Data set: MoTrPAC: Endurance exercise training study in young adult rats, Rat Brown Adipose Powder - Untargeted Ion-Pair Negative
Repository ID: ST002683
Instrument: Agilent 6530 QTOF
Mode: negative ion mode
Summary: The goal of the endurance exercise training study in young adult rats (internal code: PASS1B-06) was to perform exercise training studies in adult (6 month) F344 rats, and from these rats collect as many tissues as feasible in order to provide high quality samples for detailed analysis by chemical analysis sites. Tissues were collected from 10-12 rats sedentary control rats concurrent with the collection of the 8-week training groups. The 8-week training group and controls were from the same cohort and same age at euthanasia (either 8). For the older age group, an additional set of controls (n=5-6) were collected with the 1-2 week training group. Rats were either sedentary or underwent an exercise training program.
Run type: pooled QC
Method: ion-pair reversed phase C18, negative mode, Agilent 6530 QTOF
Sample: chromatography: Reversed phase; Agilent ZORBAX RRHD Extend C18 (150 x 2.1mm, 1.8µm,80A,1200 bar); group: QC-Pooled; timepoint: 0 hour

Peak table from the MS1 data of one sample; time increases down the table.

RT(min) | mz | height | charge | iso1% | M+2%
1.07 | 954.938 | 5.8e3 | - | - | -
1.07 | 592.963 | 5.6e3 | - | - | -
1.07 | 872.933 | 4.4e3 | - | - | -
1.07 | 690.944 | 3.5e3 | - | - | -
1.07 | 1135.938 | 3.0e3 | - | - | -
1.08 | 683.991 | 8.4e3 | - | - | -
1.08 | 774.949 | 6.7e3 | - | - | -
1.10 | 781.973 | 1.1e4 | 1 | 73 | -
1.10 | 254.980 | 9.9e3 | - | - | -
1.10 | 961.961 | 9.5e3 | - | - | -
1.10 | 798.945 | 8.2e3 | - | - | -
1.10 | 1043.968 | 7.9e3 | 1 | 65 | -
1.10 | 1075.922 | 7.3e3 | - | - | -
1.10 | 1157.927 | 7.1e3 | 1 | 94 | -
1.10 | 1089.957 | 7.0e3 | - | - | -
1.10 | 765.998 | 7.0e3 | - | - | -
1.10 | 1196.928 | 6.5e3 | 1 | 76 | -
1.10 | 1142.956 | 6.0e3 | - | - | -
1.10 | 1114.924 | 5.7e3 | - | - | -
1.10 | 864.980 | 5.6e3 | - | - | -
1.10 | 1174.902 | 5.6e3 | - | - | -
1.10 | 1171.960 | 5.6e3 | - | - | -
1.10 | 241.005 | 5.0e3 | - | - | -
1.10 | 1125.976 | 4.7e3 | 1 | 77 | -
1.10 | 1027.993 | 4.3e3 | - | - | -
1.10 | 1081.972 | 4.1e3 | - | - | -
1.10 | 1195.946 | 4.0e3 | - | - | -
1.10 | 520.979 | 3.5e3 | - | - | -
1.10 | 603.063 | 3.3e3 | - | - | -
1.10 | 1181.966 | 2.9e3 | - | - | -
1.10 | 983.988 | 2.7e3 | - | - | -
1.12 | 811.035 | 7.0e3 | - | - | -
1.12 | 1097.949 | 6.3e3 | 1 | 104 | -
1.12 | 918.949 | 4.6e3 | - | - | -
1.12 | 631.052 | 3.5e3 | - | - | -
1.12 | 1091.455 | 2.7e3 | - | - | -
1.13 | 893.036 | 9.5e3 | - | - | -
1.20 | 116.929 | 5.6e3 | - | - | -
1.22 | 268.104 | 2.8e3 | - | - | -
1.22 | 74.026 | 2.5e3 | - | - | -
1.23 | 325.126 | 1.1e4 | - | - | -
1.23 | 500.169 | 1.1e4 | - | - | -
1.23 | 573.224 | 9.7e3 | - | - | -
1.23 | 150.079 | 8.1e3 | - | - | -
1.23 | 471.152 | 7.4e3 | - | - | -
1.23 | 345.144 | 6.4e3 | - | - | -
1.23 | 304.071 | 4.1e3 | - | - | -
1.23 | 407.182 | 3.4e3 | - | - | -
1.23 | 127.052 | 3.4e3 | - | - | -
1.25 | 535.143 | 1.1e4 | - | - | -
1.25 | 846.194 | 6.5e3 | - | - | -
1.25 | 875.215 | 5.1e3 | - | - | -
1.25 | 913.181 | 2.5e3 | - | - | -
1.27 | 714.107 | 1.0e4 | - | - | -
1.27 | 971.208 | 6.8e3 | - | - | -
1.27 | 1096.223 | 6.7e3 | - | - | -
1.27 | 339.063 | 5.0e3 | - | - | -
1.27 | 223.933 | 2.1e3 | - | - | -
1.28 | 216.045 | 3.4e3 | - | - | -
1.28 | 361.092 | 3.1e3 | - | - | -
1.28 | 376.034 | 3.0e3 | - | - | -
1.28 | 391.104 | 2.9e3 | - | - | -
1.28 | 666.212 | 2.1e3 | - | - | -
1.28 | 394.108 | 2.1e3 | - | - | -
1.30 | 1017.274 | 9.3e3 | - | - | -
1.30 | 536.089 | 7.2e3 | - | - | -
1.30 | 793.187 | 5.7e3 | - | - | -
1.30 | 1024.339 | 5.4e3 | - | - | -
1.30 | 376.102 | 4.1e3 | - | - | -
1.30 | 595.148 | 3.7e3 | - | - | -
1.32 | 642.230 | 7.0e3 | - | - | -
1.32 | 543.162 | 5.9e3 | - | - | -
1.32 | 1029.385 | 4.5e3 | - | - | -
1.32 | 799.243 | 3.9e3 | - | - | -
1.32 | 131.082 | 3.6e3 | - | - | -
1.32 | 466.125 | 3.6e3 | - | - | -
1.32 | 669.164 | 3.4e3 | - | - | -
1.32 | 601.202 | 3.3e3 | - | - | -
1.32 | 437.146 | 2.6e3 | - | - | -
1.32 | 417.096 | 2.4e3 | - | - | -
1.32 | 81.955 | 2.3e3 | - | - | -
1.32 | 448.115 | 2.2e3 | - | - | -
1.33 | 427.126 | 1.0e4 | - | - | -
1.33 | 261.132 | 9.5e3 | - | - | -
1.33 | 649.299 | 9.3e3 | - | - | -
1.33 | 367.106 | 9.3e3 | - | - | -
1.33 | 904.368 | 7.9e3 | - | - | -
1.33 | 118.051 | 7.9e3 | - | - | -
1.33 | 255.077 | 7.7e3 | - | - | -
1.33 | 307.115 | 6.7e3 | - | - | -
1.33 | 941.406 | 6.3e3 | - | - | -
1.33 | 310.126 | 5.4e3 | - | - | -
1.33 | 573.128 | 5.0e3 | 1 | 30 | -
1.33 | 291.044 | 4.7e3 | - | - | -
1.33 | 292.080 | 4.5e3 | - | - | -
1.33 | 1045.010 | 4.4e3 | - | - | -
1.33 | 673.214 | 3.9e3 | 1 | 42 | -
1.33 | 174.089 | 3.9e3 | - | - | -
1.33 | 405.119 | 3.6e3 | - | - | -
1.33 | 164.039 | 2.6e3 | - | - | -
